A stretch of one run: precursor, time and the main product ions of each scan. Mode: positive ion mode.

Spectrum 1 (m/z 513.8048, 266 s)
133.0875 59
177.1105 35
511.3064 81
512.2877 100

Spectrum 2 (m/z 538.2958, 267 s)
89.0618 2
133.0861 2
144.0758 2
535.2886 3
535.7957 2
538.2956 100

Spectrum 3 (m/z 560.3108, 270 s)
177.1128 2
199.0230 3
387.2131 10
557.2981 2
560.3095 100

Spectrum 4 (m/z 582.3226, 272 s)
89.0638 2
133.0855 5
414.9864 3
579.3108 3
580.3084 4
582.3229 100

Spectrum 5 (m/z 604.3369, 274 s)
80.9476 2
601.3317 4
601.8300 3
602.3318 3
604.3348 100

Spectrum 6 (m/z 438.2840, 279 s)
246.2213 4
247.1398 4
274.2181 88
275.2194 12
292.2256 15
420.2824 4
438.2850 100

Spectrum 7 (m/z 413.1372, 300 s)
142.9389 100
145.1020 9
157.0995 6
160.9515 5
171.1185 7
183.1160 5
197.1318 11
213.1644 11
253.1938 12
313.2013 7

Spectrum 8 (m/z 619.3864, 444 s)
125.9930 6
331.9538 12
351.9598 6
393.9711 18
413.9770 12
415.9722 14
439.3205 6
455.9870 22
457.9833 6
475.9951 21
477.9904 39
540.0075 100
541.0103 7
558.0165 29

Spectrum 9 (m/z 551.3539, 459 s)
80.9511 5
231.1372 5
551.3563 100

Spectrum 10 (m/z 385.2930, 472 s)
297.2802 19
298.2857 5
324.3284 10
385.2922 100

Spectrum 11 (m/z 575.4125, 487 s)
343.2252 5
573.3434 4
575.4130 100

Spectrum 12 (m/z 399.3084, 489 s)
107.9684 4
138.9082 4
283.2669 5
311.2959 16
312.3006 4
343.2249 8
379.3135 6
399.3094 100

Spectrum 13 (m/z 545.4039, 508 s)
80.9476 3
81.0323 2
389.2513 6
543.3441 3
545.4015 100

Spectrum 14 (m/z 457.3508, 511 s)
80.9489 3
123.0407 2
343.2217 23
344.2288 3
345.2315 7
457.3499 100

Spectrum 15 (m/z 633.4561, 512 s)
123.0427 4
197.0752 4
343.2225 18
345.2383 16
519.2603 8
520.2620 4
633.4547 100

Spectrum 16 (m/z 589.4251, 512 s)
343.2218 8
345.2386 10
587.5488 8
589.4285 100

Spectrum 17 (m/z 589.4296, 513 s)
251.0271 6
287.1991 8
344.2244 8
345.2413 6
519.2628 5
587.5417 15
589.4295 100

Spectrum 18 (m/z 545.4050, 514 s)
80.9500 4
164.9214 4
345.2402 6
511.3327 4
545.4028 100

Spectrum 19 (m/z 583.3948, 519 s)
255.2293 5
558.0171 4
581.3690 6
583.3926 100

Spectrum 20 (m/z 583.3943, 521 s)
123.0418 3
209.0818 4
583.3934 100

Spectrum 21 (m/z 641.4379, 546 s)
137.0571 6
281.1345 8
283.2651 21
311.2969 13
312.3026 8
587.5417 5
638.6097 14
639.6382 7
641.4342 100

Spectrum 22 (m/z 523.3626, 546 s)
80.9502 22
83.0864 19
181.0815 21
193.0833 27
521.3068 22
523.3618 100

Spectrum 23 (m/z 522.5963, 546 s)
123.0403 4
522.5974 100

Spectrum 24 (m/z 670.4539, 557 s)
123.0432 5
184.8883 6
311.2956 18
312.2992 6
314.1744 5
667.3853 7
667.4280 6
670.4579 100

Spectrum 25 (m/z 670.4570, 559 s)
123.0424 3
165.0528 3
181.0820 4
283.2598 6
300.8070 4
308.1526 3
311.2950 13
312.2995 3
369.1783 3
667.6367 3
670.4576 100

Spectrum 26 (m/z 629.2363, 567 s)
251.1231 2
253.1021 2
331.1031 100
332.1047 22
333.1043 4
343.1021 31
344.1090 9
629.2338 4

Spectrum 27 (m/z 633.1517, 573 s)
223.0631 8
224.0636 3
225.0603 5
281.0508 4
283.0475 3
286.0102 3
287.0084 4
299.0618 3
300.0653 3
355.0730 8
356.0694 5
357.0682 14
373.1010 3
633.1499 100

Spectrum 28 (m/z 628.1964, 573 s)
223.0629 48
224.0656 16
225.0459 20
281.0507 16
285.0098 32
299.0631 45
300.0626 15
331.1011 21
355.0698 100
356.0711 37
357.0697 20
359.0299 25
371.1009 20
372.1003 14

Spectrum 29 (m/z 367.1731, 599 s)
80.9492 100
179.0674 38
237.1115 53
284.3016 39
289.1039 35

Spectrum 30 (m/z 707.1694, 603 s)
149.0434 3
223.0637 3
224.0654 3
301.0592 3
355.0701 5
356.0714 7
357.0693 10
359.0248 4
360.0314 3
361.0232 3
371.1053 3
373.0989 4
431.0865 3
707.1682 100

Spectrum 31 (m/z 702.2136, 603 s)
223.0639 41
225.0456 11
266.9987 12
281.0520 13
285.0112 21
297.0818 11
299.0619 40
341.0212 21
355.0695 100
356.0702 38
357.0681 21
359.0292 25
371.1005 31
429.0872 23

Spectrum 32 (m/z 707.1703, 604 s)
73.0455 2
223.0637 4
224.0631 3
300.0627 2
343.0178 3
355.0711 5
356.0757 5
357.0706 8
358.0693 3
359.0284 3
360.0298 2
373.0981 3
431.0899 4
707.1703 100

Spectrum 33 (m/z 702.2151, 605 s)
223.0647 45
225.0424 19
281.0507 17
285.0099 26
299.0619 40
300.0594 19
341.0210 25
355.0707 100
356.0706 40
357.0715 14
359.0285 41
371.1002 26
429.0885 22
430.0871 16

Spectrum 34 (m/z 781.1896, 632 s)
123.0405 3
223.0598 5
281.0484 3
299.0641 6
300.0626 4
301.0592 3
355.0719 9
356.0728 6
357.0677 11
358.0694 3
360.0267 3
371.1054 5
372.1010 3
781.1885 100

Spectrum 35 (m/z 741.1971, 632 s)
149.0454 28
167.0551 23
221.0849 15
225.0432 20
239.0949 17
281.0526 40
282.0504 16
299.0617 100
300.0630 33
341.0183 25
355.0703 20
359.0289 34
360.0318 18
415.0382 28

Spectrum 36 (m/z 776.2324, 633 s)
147.0657 12
223.0641 34
281.0523 21
285.0124 19
299.0611 42
355.0709 100
356.0674 32
357.0677 17
359.0298 41
371.0994 39
372.1021 13
429.0881 29
430.0904 12
445.1177 15

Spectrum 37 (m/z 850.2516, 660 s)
223.0651 12
281.0478 13
299.0611 30
341.0186 12
355.0707 100
356.0715 26
357.0708 17
359.0288 29
360.0300 11
371.0995 24
372.1009 12
429.0897 27
430.0908 12
445.1201 11

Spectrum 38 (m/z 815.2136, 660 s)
147.0665 16
149.0439 16
221.0865 20
225.0426 19
239.0955 33
281.0505 25
285.0075 20
299.0608 58
341.0188 17
355.0702 100
356.0724 42
357.0688 22
359.0295 17
429.0905 16

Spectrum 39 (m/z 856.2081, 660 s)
223.0910 9
224.0672 8
225.0439 9
267.0020 8
301.0551 8
355.0703 30
356.0760 20
357.0689 22
358.0680 19
359.0284 10
373.0972 12
430.0820 7
431.0979 9
856.2100 100

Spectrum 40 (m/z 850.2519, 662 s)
223.0665 39
281.0479 10
285.0110 15
299.0634 34
341.0189 13
355.0696 100
356.0729 33
357.0693 24
359.0273 29
360.0300 16
371.1030 30
372.1054 18
429.0887 18
430.0908 13

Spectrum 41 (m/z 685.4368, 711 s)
685.4369 100

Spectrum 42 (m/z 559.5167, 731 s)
82.9454 3
123.0421 6
163.0751 7
197.0786 6
211.0923 5
221.1156 2
235.1318 5
237.1086 3
251.0873 2
295.1531 3
369.1963 2
557.2877 3
557.4008 5
559.5178 100

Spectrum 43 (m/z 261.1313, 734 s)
123.0440 5
133.0634 8
161.0944 5
162.0966 6
259.1158 5
261.1307 100

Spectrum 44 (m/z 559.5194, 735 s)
107.9641 4
123.0435 11
132.9872 4
137.0580 4
175.0369 4
181.0834 6
205.0451 5
209.0774 6
209.1180 5
235.1292 4
253.1396 4
329.1534 3
557.4410 6
559.5179 100

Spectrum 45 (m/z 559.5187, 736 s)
80.9475 5
123.0396 6
137.0559 5
177.0887 5
181.0843 14
197.0806 7
211.0976 5
213.1115 4
235.1345 5
265.1030 4
295.1500 4
557.2906 4
557.4079 5
559.5190 100

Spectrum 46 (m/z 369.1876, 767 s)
121.0611 63
123.0413 100
137.0574 40
175.0319 39
179.0681 35
183.0594 54
184.8875 39
209.0794 88
223.0958 46
237.1096 53
253.1034 42
281.1371 38
367.1713 54
369.1904 52

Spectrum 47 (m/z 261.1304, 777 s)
161.0984 4
189.0912 8
220.1695 4
245.1517 4
259.1165 7
261.1303 100

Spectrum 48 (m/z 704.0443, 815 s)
602.0300 5
644.0088 100
645.0174 21
646.0170 4

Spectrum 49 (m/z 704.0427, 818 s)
84.9132 5
644.0100 100
645.0149 13

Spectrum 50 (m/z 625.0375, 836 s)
393.9705 2
455.9872 2
475.9942 2
477.9893 4
540.0058 11
558.0174 4
622.0286 100
623.0316 18

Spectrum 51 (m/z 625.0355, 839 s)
393.9700 2
455.9880 2
475.9919 3
477.9900 4
540.0062 12
558.0161 4
622.0285 100
623.0319 18

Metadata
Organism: Homo sapiens
Mass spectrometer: maXis
Preparation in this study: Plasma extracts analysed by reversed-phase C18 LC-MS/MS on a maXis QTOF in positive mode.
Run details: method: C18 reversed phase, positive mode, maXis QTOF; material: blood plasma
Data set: ONR - Human-Plasma - QTOF
